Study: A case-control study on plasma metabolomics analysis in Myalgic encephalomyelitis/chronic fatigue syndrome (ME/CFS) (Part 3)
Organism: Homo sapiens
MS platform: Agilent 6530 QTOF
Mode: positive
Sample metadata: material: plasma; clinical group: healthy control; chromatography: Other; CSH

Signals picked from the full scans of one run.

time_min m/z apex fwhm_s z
5.99 797.625 3.0e4 7 -
6.02 796.619 5.2e4 8 -
6.02 770.604 1.7e4 8 1
6.03 822.636 1.2e4 8 1
6.07 838.630 4.4e4 5 1
6.10 772.620 2.2e4 8 1
6.11 759.636 2.6e5 6 1
6.14 762.603 5.5e4 6 1
6.18 568.565 2.0e4 7 1
6.18 811.668 3.0e5 6 1
6.19 785.652 2.4e5 7 1
6.19 833.650 1.6e4 6 1
6.19 846.668 1.5e4 5 1
6.19 791.624 1.5e4 6 1
6.19 1576.223 1.2e4 4 1
6.20 788.616 4.9e5 6 1
6.21 810.600 1.8e4 6 -
6.23 684.203 2.5e4 5 -
6.23 685.203 1.9e4 4 -
6.23 686.201 1.5e4 5 1
6.24 654.602 1.2e4 6 1
6.25 668.617 1.6e4 6 1
6.28 814.633 3.7e4 8 -
6.29 660.555 1.1e4 6 1
6.31 720.552 7.5e4 6 1
6.32 815.635 2.0e4 7 1
6.34 550.627 8.0e4 6 1
6.37 680.617 2.5e4 7 1
6.38 615.496 1.4e4 6 1
6.38 610.540 6.9e4 6 1
6.38 694.633 3.5e4 6 1
6.38 652.585 1.3e4 6 1
6.41 638.559 1.6e4 10 -
6.43 122.057 1.4e4 42 -
6.44 773.651 6.3e4 6 1
6.44 678.600 1.3e4 5 1
6.45 636.555 1.1e5 6 1
6.45 720.648 4.6e4 6 1
6.45 706.633 3.3e4 6 1
6.45 641.511 2.2e4 6 1
6.45 692.617 1.4e4 6 1
6.46 663.565 2.8e4 6 1
6.55 799.667 6.1e4 7 1
6.55 666.683 1.4e4 5 1
6.56 652.670 2.6e4 5 1
6.56 565.565 1.4e4 6 1
6.58 122.061 1.2e4 9 -
6.66 425.196 3.4e4 30 -
6.66 439.212 2.4e4 31 1
6.73 813.683 3.5e5 6 1
6.74 835.666 1.7e4 6 1
6.76 632.596 4.0e4 7 -
6.76 590.548 1.2e4 6 1
6.76 122.055 1.2e4 6 -
6.77 788.671 1.6e5 8 -
6.77 809.650 1.6e4 7 -
6.77 619.584 1.4e4 6 1
6.77 475.412 1.2e4 5 1
6.77 816.691 1.2e4 6 -
6.78 548.502 1.3e5 6 1
6.78 633.599 2.2e4 7 1
6.79 787.668 3.0e5 8 -
6.79 618.580 3.0e4 7 -
6.79 575.513 2.8e4 6 1
6.79 604.565 1.2e4 7 -
6.80 789.674 4.6e4 8 1
6.84 758.221 1.7e4 5 1
6.84 816.671 1.2e4 6 -
6.87 670.632 1.8e4 5 1
6.91 682.632 3.0e4 6 1
6.91 668.617 1.2e4 6 1
6.92 617.509 1.6e4 5 1
6.92 612.555 6.0e4 6 1
6.92 577.518 2.2e4 5 1
6.92 654.602 1.4e4 5 1
6.93 696.649 4.8e4 5 1
6.96 639.571 3.6e4 9 1
6.96 643.526 1.4e4 6 1
6.97 827.699 1.2e4 12 -
6.99 665.582 1.6e4 7 1
7.00 638.571 6.4e4 7 -
7.00 722.665 3.2e4 7 1
7.00 708.649 2.4e4 6 1
7.02 122.058 1.4e4 17 -
7.12 801.683 1.2e5 7 1
7.23 122.058 1.3e4 3 -
7.41 122.061 1.2e4 17 -
7.45 815.699 1.6e5 7 1
7.49 536.436 7.7e4 7 1
7.54 614.571 1.2e4 6 1
7.54 698.664 1.1e4 6 1
7.58 647.458 3.2e4 5 1
7.58 640.587 1.3e4 6 1
7.60 122.058 1.3e4 9 -
7.65 648.628 2.3e4 6 1
7.65 812.696 1.1e4 6 1
7.69 604.601 1.1e4 6 1
7.70 622.612 3.1e4 6 1
7.70 623.614 1.4e4 7 1
7.76 122.060 1.4e4 38 -
7.99 425.196 3.9e4 167 -
8.02 636.627 2.6e4 6 1
8.06 439.212 3.2e4 164 -
8.15 540.469 1.9e4 6 1
8.33 650.644 7.4e4 6 1
8.33 537.440 3.7e4 7 -
8.33 632.632 2.5e4 6 1
8.33 737.747 1.4e4 6 1
8.33 694.681 1.2e4 6 1
8.38 536.436 8.7e4 7 -
8.58 122.059 1.2e4 20 -
8.68 253.239 1.7e4 250 -
8.77 750.576 1.1e4 5 1
8.79 241.221 3.1e4 193 -
8.79 122.058 1.3e4 5 -
8.89 226.211 3.4e4 231 -
8.99 214.193 1.2e4 194 -
9.05 122.057 1.3e4 5 -
9.06 212.196 3.2e4 248 -
9.07 227.206 7.8e4 196 1
9.09 790.690 1.4e4 11 1
9.12 225.208 2.3e5 247 -
9.12 866.723 1.2e4 19 1
9.17 816.707 3.6e4 8 1
9.18 239.224 8.3e4 193 -
9.26 918.754 2.5e4 18 1
9.26 912.796 1.3e4 14 -
9.27 131.162 4.8e4 433 -
9.27 842.722 4.5e4 10 1
9.29 892.739 1.7e4 25 1
9.35 938.815 1.8e4 17 1
9.35 240.227 1.5e4 178 -
9.36 868.738 6.3e4 18 1
9.37 211.193 2.4e5 248 -
9.37 213.190 8.4e4 248 -
9.37 978.845 2.1e4 6 1
9.38 894.752 1.2e5 7 1
9.38 964.828 3.3e4 8 1
9.38 952.828 1.4e4 17 -
9.38 899.712 1.2e4 7 -
9.42 950.800 1.4e4 7 1
9.43 944.770 2.5e4 8 1
9.43 880.718 2.4e4 6 1
9.50 766.690 2.1e4 6 1
9.51 836.768 1.1e4 6 1
9.54 792.707 6.0e4 6 1
9.55 876.799 2.1e4 6 1
9.56 862.784 2.9e4 7 1
9.58 818.723 1.4e5 7 1
9.58 888.800 6.1e4 7 1
9.58 902.816 3.7e4 6 1
9.59 823.680 1.4e4 7 1
9.66 928.831 5.4e4 7 1
9.66 900.792 1.5e4 11 -
9.66 886.782 1.3e4 7 1
9.67 844.739 2.6e5 8 1
9.67 914.816 1.1e5 8 1
9.67 849.696 2.7e4 8 1
9.70 772.696 1.7e4 7 1
9.70 758.680 1.4e4 6 1
9.73 693.559 1.5e4 6 -
9.74 688.603 9.2e4 7 1
9.75 956.854 1.8e4 13 1
9.75 940.832 1.7e5 10 1
9.75 875.711 5.0e4 8 1
9.75 369.351 4.5e4 6 1
9.76 870.755 4.6e5 9 1
9.77 896.771 3.8e5 7 1
9.77 966.848 1.2e5 7 1
9.77 954.847 7.1e4 13 1
9.77 980.864 5.1e4 8 1
9.77 901.730 3.7e4 7 1
9.77 926.810 2.0e4 7 1
9.77 912.798 1.6e4 12 -
9.77 952.830 1.5e4 8 1
9.77 938.815 1.2e4 9 1
9.78 925.750 1.5e4 6 -
9.79 920.770 1.3e5 6 1
9.81 990.848 3.7e4 7 1
9.82 1004.864 1.7e4 6 1
9.84 946.786 4.0e4 7 1
9.84 1016.863 1.1e4 7 1
9.85 832.738 1.9e4 8 1
9.90 858.753 4.6e4 7 1
9.90 784.695 2.2e4 5 1
9.90 741.628 1.4e4 5 1
9.90 720.577 1.1e4 5 -
9.92 714.617 1.4e5 6 1
9.92 798.711 3.1e4 5 -
9.93 719.573 2.0e4 6 -
9.94 838.783 1.4e4 6 1
9.95 884.768 2.3e4 9 1
9.95 878.815 2.5e4 5 1
9.95 768.706 2.2e4 6 1
9.99 864.799 5.9e4 6 1
9.99 992.862 5.4e4 7 1
9.99 1006.878 2.2e4 7 1
9.99 669.558 1.6e4 6 1
9.99 748.696 1.2e4 6 -
10.00 922.785 2.4e5 7 -
